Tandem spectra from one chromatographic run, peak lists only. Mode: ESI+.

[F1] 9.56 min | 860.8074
> [59.0631, 40]
> [184.0743, 11]
> [195.0349, 9]
> [311.2907, 7]
> [548.4747, 22]
> [549.4781, 45]
> [550.4942, 14]
> [551.4958, 15]
> [576.5121, 10]
> [577.5168, 9]
> [587.4794, 8]
> [601.5389, 22]
> [624.6270, 110]
> [777.5275, 12]
> [800.4539, 23]
> [802.6688, 14]
> [843.6887, 29]
> [860.8106, 1000]

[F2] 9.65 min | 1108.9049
> [265.2503, 22]
> [369.3501, 459]
> [405.2587, 20]
> [423.2708, 31]
> [687.5048, 20]
> [705.5266, 524]
> [872.6807, 33]
> [911.5145, 14]
> [945.6992, 13]
> [983.4598, 15]
> [1025.5677, 28]
> [1025.6038, 17]
> [1050.8164, 14]
> [1055.6224, 20]
> [1073.5985, 16]
> [1073.8762, 78]
> [1091.9070, 23]
> [1108.9069, 1000]

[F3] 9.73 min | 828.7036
> [184.0757, 28]
> [262.2522, 28]
> [264.2679, 75]
> [528.5068, 37]
> [529.4224, 34]
> [530.5230, 70]
> [531.4368, 49]
> [533.4586, 71]
> [535.4709, 31]
> [557.4554, 36]
> [571.4646, 57]
> [573.4788, 46]
> [599.5004, 56]
> [601.5223, 31]
> [810.7616, 505]
> [811.6771, 54]
> [821.6572, 49]
> [828.6989, 1000]

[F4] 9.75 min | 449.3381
> [59.0625, 776]
> [116.9692, 25]
> [195.0367, 484]
> [255.0012, 197]
> [255.1162, 74]
> [432.3253, 64]
> [449.3352, 1000]

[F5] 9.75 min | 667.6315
> [59.0628, 220]
> [59.0846, 13]
> [311.2898, 20]
> [367.3417, 22]
> [369.3419, 32]
> [369.3492, 93]
> [370.3543, 214]
> [650.6583, 14]
> [667.6328, 1000]

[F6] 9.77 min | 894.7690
> [261.2189, 58]
> [337.2719, 79]
> [338.2755, 77]
> [572.4731, 105]
> [573.4785, 131]
> [574.4877, 153]
> [575.4914, 181]
> [594.4572, 48]
> [595.4670, 154]
> [596.4723, 403]
> [597.4786, 724]
> [598.4861, 855]
> [599.4916, 1000]
> [600.5037, 233]
> [601.5060, 231]
> [623.4899, 60]
> [859.7028, 87]
> [877.7126, 972]

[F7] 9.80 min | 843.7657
> [261.2209, 76]
> [543.4376, 49]
> [544.4427, 106]
> [545.4541, 570]
> [546.4583, 1000]
> [547.4701, 568]
> [548.4727, 955]
> [571.4699, 96]
> [572.4723, 271]
> [573.4853, 58]
> [574.4883, 131]
> [597.4849, 338]
> [598.4875, 790]
> [599.5010, 210]
> [600.5043, 502]
> [602.5162, 65]
> [808.6818, 123]
> [826.6962, 835]

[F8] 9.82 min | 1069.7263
> [116.9684, 36]
> [195.0353, 777]
> [847.6661, 15]
> [847.6949, 16]
> [872.8687, 16]
> [873.6819, 63]
> [873.7131, 14]
> [874.6866, 117]
> [874.7284, 27]
> [875.6983, 591]
> [875.7551, 31]
> [899.6973, 22]
> [923.7142, 13]
> [924.7220, 70]
> [948.7081, 16]
> [1009.5875, 17]
> [1025.5652, 14]
> [1069.7401, 1000]

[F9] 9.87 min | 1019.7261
> [116.9677, 62]
> [126.0933, 10]
> [134.9767, 13]
> [143.1206, 13]
> [195.0354, 957]
> [671.4849, 17]
> [674.5255, 17]
> [697.5034, 18]
> [697.5350, 12]
> [698.5306, 53]
> [873.6960, 26]
> [874.6579, 20]
> [874.6736, 33]
> [899.7100, 60]
> [923.7192, 13]
> [959.6819, 34]
> [1019.7267, 1000]

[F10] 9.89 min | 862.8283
> [59.0638, 40]
> [195.0370, 32]
> [265.2528, 34]
> [547.4757, 98]
> [549.4683, 34]
> [549.4887, 90]
> [551.5098, 22]
> [563.4652, 55]
> [575.5011, 781]
> [577.5179, 189]
> [580.5682, 24]
> [589.4887, 51]
> [601.5163, 23]
> [603.5333, 1000]
> [780.5287, 30]
> [844.7971, 35]
> [845.7148, 126]
> [862.8259, 646]

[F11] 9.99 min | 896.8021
> [573.4841, 148]
> [574.4900, 408]
> [575.4935, 455]
> [576.5049, 173]
> [577.5092, 176]
> [596.4725, 145]
> [597.4814, 327]
> [598.4895, 574]
> [599.4951, 803]
> [600.5046, 566]
> [601.5090, 627]
> [602.5197, 126]
> [603.5236, 144]
> [623.4964, 80]
> [624.5048, 109]
> [625.5074, 150]
> [861.7217, 98]
> [879.7328, 1000]

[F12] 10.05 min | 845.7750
> [545.4551, 185]
> [546.4585, 325]
> [547.4707, 608]
> [548.4737, 1000]
> [549.4860, 365]
> [550.4896, 640]
> [571.4702, 164]
> [572.4745, 330]
> [573.4853, 201]
> [574.4898, 410]
> [576.5043, 158]
> [599.5020, 331]
> [600.5054, 771]
> [601.5167, 112]
> [602.5197, 264]
> [604.5355, 84]
> [810.7015, 112]
> [828.7129, 621]

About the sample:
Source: Homo sapiens
Sample: material: fasted plasma; method: positive mode QTOF; clinical group: bipolar disorder (type I)
Data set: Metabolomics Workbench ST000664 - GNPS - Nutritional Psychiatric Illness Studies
